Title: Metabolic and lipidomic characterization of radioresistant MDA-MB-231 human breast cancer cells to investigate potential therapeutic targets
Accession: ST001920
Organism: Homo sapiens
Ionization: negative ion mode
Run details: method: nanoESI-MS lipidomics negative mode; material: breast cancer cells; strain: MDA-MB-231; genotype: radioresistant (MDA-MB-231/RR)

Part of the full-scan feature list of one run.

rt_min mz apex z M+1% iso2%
0.63 560.8 5.7e3 - - -
0.63 693.5 3.8e3 - - -
0.63 750.5 3.0e3 - - -
0.64 557.0 5.7e3 - - -
0.64 592.3 5.2e3 - - -
0.64 580.5 5.0e3 - - -
0.64 809.4 4.7e3 - - -
0.64 577.4 4.6e3 - - -
0.64 591.4 3.4e3 - - -
0.64 807.0 5.9e3 - - -
0.64 537.8 5.7e3 - - -
0.64 606.1 4.7e3 - - -
0.64 595.8 4.6e3 - - -
0.64 1038.7 3.4e3 1 95 -
0.64 789.5 6.8e3 - - -
0.64 587.5 6.3e3 - - -
0.64 561.6 6.2e3 - - -
0.64 567.0 6.0e3 - - -
0.64 606.0 4.1e3 - - -
0.64 1039.2 3.6e3 - - -
0.64 1088.6 3.5e3 1 67 -
0.64 1064.8 3.5e3 - - -
0.64 1062.5 3.2e3 - - -
0.64 549.0 3.0e3 - - -
0.64 618.1 3.9e3 - - -
0.64 511.4 3.4e3 - - -
0.64 551.4 3.3e3 - - -
0.64 1041.7 3.3e3 - - -
0.64 538.4 3.8e3 - - -
0.64 626.1 3.7e3 - - -
0.65 607.9 6.5e3 - - -
0.65 552.1 4.8e3 - - -
0.65 750.5 4.5e3 - - -
0.65 630.9 3.8e3 - - -
0.65 639.9 3.5e3 - - -
0.65 1066.9 3.1e3 - - -
0.65 1060.7 3.0e3 - - -
0.65 806.4 4.4e3 - - -
0.65 550.2 4.4e3 - - -
0.65 749.6 3.8e3 - - -
0.65 722.5 3.8e3 - - -
0.65 747.6 7.3e3 1 76 -
0.65 588.0 4.9e3 - - -
0.65 831.5 4.5e3 - - -
0.65 576.2 4.3e3 - - -
0.65 607.3 5.0e3 - - -
0.65 567.6 4.3e3 - - -
0.65 606.3 3.8e3 - - -
0.65 540.3 3.3e3 - - -
0.65 614.6 3.0e3 - - -
0.66 509.0 5.8e3 - - -
0.66 567.0 5.4e3 - - -
0.66 597.8 4.5e3 - - -
0.66 805.6 3.6e3 - - -
0.66 596.2 6.5e3 - - -
0.66 615.5 4.9e3 - - -
0.66 577.0 4.0e3 - - -
0.66 775.6 3.9e3 1 61 -
0.66 1040.3 3.4e3 - - -
0.66 834.1 3.4e3 - - -
0.66 719.6 3.3e3 1 68 -
0.66 539.2 7.4e3 - - -
0.66 807.0 6.7e3 - - -
0.66 590.4 4.5e3 - - -
0.66 1039.4 3.0e3 - - -
0.66 534.5 6.9e3 - - -
0.66 760.8 6.1e3 - - -
0.66 595.2 5.8e3 - - -
0.66 599.4 4.0e3 - - -
0.66 583.6 6.5e3 - - -
0.66 630.9 4.3e3 - - -
0.66 833.6 4.3e3 - - -
0.66 640.0 4.0e3 - - -
0.67 642.0 3.5e3 - - -
0.67 536.1 6.6e3 - - -
0.67 509.2 5.1e3 - - -
0.67 599.7 3.9e3 - - -
0.67 887.0 3.8e3 - - -
0.67 865.6 3.1e3 - - -
0.67 568.2 6.8e3 - - -
0.67 538.5 4.4e3 - - -
0.67 632.6 4.4e3 - - -
0.67 588.9 4.3e3 - - -
0.67 1066.6 4.2e3 - - -
0.67 549.7 4.1e3 - - -
0.67 582.8 7.5e3 - - -
0.67 578.7 3.3e3 - - -
0.67 745.6 3.1e3 - - -
0.67 595.4 4.9e3 - - -
0.67 784.1 4.7e3 - - -
0.67 648.2 3.3e3 - - -
0.68 567.0 5.5e3 - - -
0.68 633.3 3.3e3 - - -
0.68 863.7 3.1e3 - - -
0.68 540.4 2.9e3 - - -
0.68 785.0 4.8e3 - - -
0.68 887.8 4.7e3 - - -
0.68 637.2 3.0e3 - - -
0.68 608.0 6.7e3 - - -
0.68 761.6 5.0e3 - - -
0.68 511.0 4.8e3 - - -
0.68 577.3 3.1e3 - - -
0.68 808.2 7.4e3 - - -
0.68 560.6 5.9e3 - - -
0.68 863.6 4.0e3 - - -
0.68 1067.8 3.6e3 - - -
0.68 508.6 3.5e3 - - -
0.69 560.0 4.7e3 - - -
0.69 589.8 4.3e3 - - -
0.69 569.2 3.9e3 1 45 -
0.69 632.8 3.9e3 - - -
0.69 540.1 3.8e3 - - -
0.69 806.2 3.4e3 - - -
0.69 758.1 5.4e3 - - -
0.69 1067.2 3.7e3 - - -
0.69 1037.9 3.3e3 - - -
0.69 1043.0 3.0e3 - - -
0.69 582.6 7.2e3 - - -
0.69 559.2 7.1e3 - - -
0.69 784.9 5.0e3 - - -
0.69 579.0 4.5e3 - - -
0.69 762.2 3.9e3 - - -
0.69 757.6 2.9e3 - - -
0.69 579.0 4.5e3 - - -
0.69 557.5 4.0e3 - - -
0.69 766.6 3.8e3 - - -
0.69 1040.5 3.7e3 - - -
0.69 581.7 3.6e3 - - -
0.69 1056.5 2.9e3 1 64 -
0.69 759.8 7.4e3 - - -
0.69 718.6 5.8e3 - - -
0.69 588.0 5.2e3 - - -
0.69 617.4 3.7e3 - - -
0.70 783.7 3.7e3 - - -
0.70 864.5 3.2e3 - - -
0.70 1088.1 3.2e3 - - -
0.70 1068.2 3.0e3 - - -
0.70 614.2 5.2e3 - - -
0.70 550.8 4.0e3 - - -
0.70 776.5 2.9e3 1 72 -
0.70 534.6 6.1e3 - - -
0.70 790.3 4.7e3 1 49 -
0.70 834.4 3.8e3 - - -
0.70 757.8 3.7e3 - - -
0.70 810.5 3.2e3 1 72 -
0.70 607.0 7.1e3 - - -
0.70 886.6 6.1e3 - - -
0.70 818.1 4.3e3 - - -
0.70 1064.7 4.2e3 - - -
0.70 589.0 4.0e3 - - -
0.70 844.4 3.6e3 - - -
0.70 632.1 4.8e3 - - -
0.70 614.8 4.6e3 - - -
0.70 719.5 4.0e3 - - -
0.70 762.2 3.9e3 - - -
0.70 588.5 3.8e3 - - -
0.70 820.4 3.1e3 - - -
0.71 591.9 4.6e3 - - -
0.71 633.0 4.1e3 - - -
0.71 805.5 3.9e3 - - -
0.71 721.5 3.5e3 - - -
0.71 774.6 3.4e3 - - -
0.71 624.1 3.3e3 - - -
0.71 816.3 2.9e3 1 72 -
0.71 818.4 5.6e3 - - -
0.71 593.2 4.5e3 - - -
0.71 835.7 3.2e3 - - -
0.71 599.0 3.1e3 - - -
0.71 556.9 5.8e3 - - -
0.71 748.6 5.7e3 - - -
0.71 886.6 4.9e3 1 69 -
0.71 863.6 4.3e3 - - -
0.71 1068.8 3.3e3 - - -
0.71 833.1 3.0e3 - - -
0.71 750.8 3.0e3 - - -
0.71 597.2 5.7e3 - - -
0.71 592.3 4.9e3 - - -
0.71 569.2 3.4e3 - - -
0.72 819.3 4.5e3 - - -
0.72 722.5 3.5e3 - - -
0.72 761.2 6.3e3 - - -
0.72 538.7 5.7e3 - - -
0.72 1041.4 3.5e3 - - -
0.72 557.5 3.5e3 - - -
0.72 833.4 3.3e3 - - -
0.72 1087.6 3.1e3 - - -
0.72 570.2 3.0e3 - - -
0.72 596.1 6.7e3 - - -
0.72 535.9 6.6e3 - - -
0.72 539.1 6.3e3 - - -
0.72 550.1 5.0e3 - - -
0.72 600.0 4.5e3 - - -
0.72 1041.4 3.8e3 - - -
0.72 1062.2 3.1e3 - - -
0.72 1064.9 3.1e3 - - -
0.72 484.2 2.9e3 - - -
0.72 721.7 2.9e3 - - -
0.72 511.0 6.2e3 - - -
0.72 551.1 4.8e3 - - -
0.72 567.2 4.6e3 - - -
0.72 549.9 4.6e3 - - -
0.72 626.0 3.8e3 - - -
0.72 635.1 3.2e3 - - -
0.72 591.0 4.5e3 - - -
0.72 604.8 4.3e3 - - -
0.72 616.8 4.2e3 - - -
0.72 835.8 4.1e3 - - -
0.72 1065.8 3.4e3 - - -
0.72 623.2 3.0e3 - - -
0.73 805.5 4.1e3 - - -
0.73 833.5 3.4e3 - - -
0.73 576.8 3.2e3 - - -
0.73 861.6 2.9e3 - - -
0.73 865.6 2.9e3 - - -
0.73 759.3 5.1e3 - - -
0.73 615.3 4.8e3 - - -
0.73 804.5 3.3e3 - - -
0.73 605.1 3.3e3 - - -
0.73 716.5 2.9e3 - - -
0.73 590.0 5.4e3 - - -
0.73 581.7 3.6e3 - - -
0.73 766.6 3.4e3 - - -
0.73 835.2 3.3e3 - - -
0.73 1090.4 3.2e3 - - -
0.73 760.8 7.1e3 - - -
0.73 590.1 5.7e3 - - -
0.73 576.0 5.3e3 - - -
0.73 593.5 5.3e3 - - -
0.73 806.5 4.3e3 - - -
0.73 557.0 5.5e3 - - -
0.74 552.1 4.2e3 - - -
0.74 819.3 3.6e3 - - -
0.74 509.9 3.3e3 - - -
0.74 693.4 3.2e3 - - -
0.74 548.2 3.0e3 - - -
0.74 783.2 3.0e3 - - -
0.74 718.6 6.4e3 1 64 -
0.74 606.0 4.3e3 - - -
0.74 640.0 4.2e3 - - -
0.74 831.2 4.0e3 - - -
0.74 1041.6 3.4e3 1 84 -
0.74 553.1 3.0e3 - - -
0.74 548.6 2.9e3 - - -
0.74 582.2 7.1e3 - - -
0.74 509.0 5.4e3 - - -
0.74 722.7 3.4e3 - - -
0.74 630.4 3.3e3 - - -
0.74 605.6 3.0e3 - - -
0.74 1014.4 2.9e3 - - -
0.74 886.5 5.6e3 - - -
0.74 818.4 4.8e3 - - -
0.74 792.4 3.4e3 - - -
0.74 642.1 3.1e3 - - -
0.74 627.2 3.1e3 - - -
0.74 628.1 2.9e3 - - -
0.74 576.1 5.7e3 - - -
0.74 761.2 5.1e3 - - -
0.74 809.9 4.2e3 - - -
0.74 597.3 4.1e3 - - -
0.74 616.7 4.1e3 - - -
0.74 509.8 3.1e3 - - -
0.74 1086.7 2.9e3 1 76 -
0.75 721.6 3.6e3 - - -
0.75 863.7 3.3e3 - - -
0.75 888.6 3.2e3 1 59 -
0.75 533.1 3.1e3 - - -
0.75 1058.2 2.9e3 - - -
0.75 592.1 5.9e3 - - -
0.75 809.8 4.4e3 - - -
0.75 593.2 4.1e3 - - -
0.75 773.5 3.2e3 - - -
0.75 792.5 2.9e3 1 59 -
0.75 766.3 2.9e3 - - -
0.75 863.6 4.0e3 1 66 -
0.75 540.1 3.9e3 - - -
0.75 634.0 3.7e3 - - -
0.75 1057.9 3.3e3 - - -
0.75 600.7 3.1e3 - - -
0.75 568.3 6.2e3 - - -
0.75 581.0 4.2e3 - - -
0.75 557.9 3.7e3 - - -
0.75 1013.7 3.0e3 - - -
0.76 606.9 6.8e3 - - -
0.76 1062.7 3.3e3 - - -
0.76 604.8 3.0e3 - - -
0.76 776.5 2.9e3 - - -
0.76 558.1 4.7e3 - - -
0.76 600.0 4.7e3 - - -
0.76 805.8 4.7e3 - - -
0.76 533.5 3.4e3 - - -
0.76 1012.4 3.2e3 1 77 -
0.76 595.2 5.9e3 - - -
0.76 784.8 4.7e3 - - -
0.76 1067.6 3.6e3 - - -
0.76 567.5 4.8e3 - - -
0.76 640.4 3.5e3 - - -
0.76 1063.3 3.4e3 - - -
0.76 569.1 3.3e3 - - -
0.77 807.8 6.9e3 - - -
0.77 607.8 5.3e3 - - -
0.77 1040.8 4.1e3 - - -
0.77 749.6 3.9e3 - - -
0.77 617.2 3.8e3 - - -
0.77 1065.8 3.4e3 - - -
0.77 577.2 4.6e3 - - -
0.77 719.5 4.3e3 - - -
0.77 1040.7 3.5e3 - - -
0.77 558.9 7.4e3 - - -
0.77 599.5 3.5e3 - - -
0.77 578.3 6.0e3 - - -
0.77 790.2 5.6e3 - - -
0.77 641.1 3.2e3 - - -
0.77 624.1 3.1e3 - - -
0.77 567.1 5.2e3 - - -
0.77 819.4 4.8e3 - - -
0.77 758.1 4.3e3 - - -
0.77 579.2 4.1e3 - - -
0.77 1064.7 4.0e3 - - -
0.77 581.8 3.7e3 - - -
0.77 766.5 3.0e3 - - -
0.78 887.7 4.9e3 - - -
0.78 758.1 4.2e3 - - -
0.78 567.7 3.7e3 - - -
0.78 568.1 5.7e3 - - -
0.78 509.1 5.1e3 - - -
0.78 634.8 3.1e3 - - -
0.78 748.7 4.5e3 - - -
0.78 540.1 4.5e3 1 35 -
0.78 835.5 4.1e3 1 79 -
0.78 632.5 3.5e3 - - -
0.78 634.0 3.4e3 - - -
0.78 582.1 6.3e3 - - -
0.78 790.4 5.5e3 1 43 -
0.78 511.1 4.3e3 - - -
0.78 631.1 4.0e3 - - -
0.78 762.2 3.9e3 - - -
0.78 591.2 3.9e3 - - -
0.78 750.6 3.3e3 1 76 -
0.78 1086.6 3.1e3 1 66 -
0.78 721.8 3.0e3 - - -
0.79 614.2 6.4e3 - - -
0.79 567.7 4.8e3 - - -
0.79 615.2 4.4e3 - - -
0.79 618.0 3.3e3 - - -
0.79 767.4 3.1e3 - - -
0.79 785.2 7.0e3 - - -
0.79 810.2 3.6e3 - - -
0.79 750.5 3.5e3 1 72 -
0.79 638.1 3.1e3 - - -
0.79 1061.1 3.0e3 - - -
0.79 617.0 4.5e3 - - -
0.79 640.9 3.1e3 - - -
0.79 607.2 5.9e3 - - -
0.79 540.3 4.3e3 - - -
0.79 626.2 3.7e3 1 57 -
0.79 608.7 7.3e3 - - -
0.79 559.2 6.6e3 - - -
0.79 808.9 5.9e3 - - -
0.79 783.9 5.2e3 - - -
0.79 539.3 5.1e3 - - -
0.79 614.4 4.2e3 - - -
0.79 577.4 4.1e3 - - -
0.79 599.4 3.5e3 - - -
0.79 552.4 3.2e3 - - -
0.79 627.1 3.0e3 - - -
0.80 560.7 6.3e3 - - -
0.80 567.2 5.9e3 - - -
0.80 576.0 4.8e3 - - -
0.80 591.7 4.0e3 - - -
0.80 719.6 3.8e3 - - -
0.80 1030.1 3.0e3 - - -
0.80 1029.8 2.9e3 - - -
0.80 693.5 2.9e3 - - -
0.80 785.0 5.7e3 - - -
0.80 631.0 4.3e3 - - -
0.80 581.1 3.7e3 - - -
0.80 886.8 3.6e3 - - -
0.80 766.5 3.2e3 1 46 -
0.80 886.7 5.6e3 1 89 -
0.80 805.8 4.4e3 - - -
0.80 511.3 3.9e3 - - -
0.80 630.5 3.2e3 - - -
0.80 592.9 3.0e3 - - -
0.80 1064.0 2.9e3 - - -
0.80 618.4 2.9e3 - - -
0.80 606.9 7.1e3 - - -
0.80 509.2 4.6e3 - - -
0.80 832.2 3.6e3 - - -
0.80 748.5 5.9e3 - - -
0.80 577.6 5.3e3 - - -
0.80 613.5 4.3e3 - - -
0.80 550.2 4.2e3 - - -
0.80 819.4 3.7e3 - - -
0.80 832.7 3.5e3 - - -
0.80 623.8 3.0e3 - - -
0.81 539.1 6.3e3 - - -
0.81 1039.9 3.2e3 - - -
0.81 844.3 3.1e3 - - -
0.81 1041.6 2.9e3 - - -
0.81 609.8 6.9e3 - - -
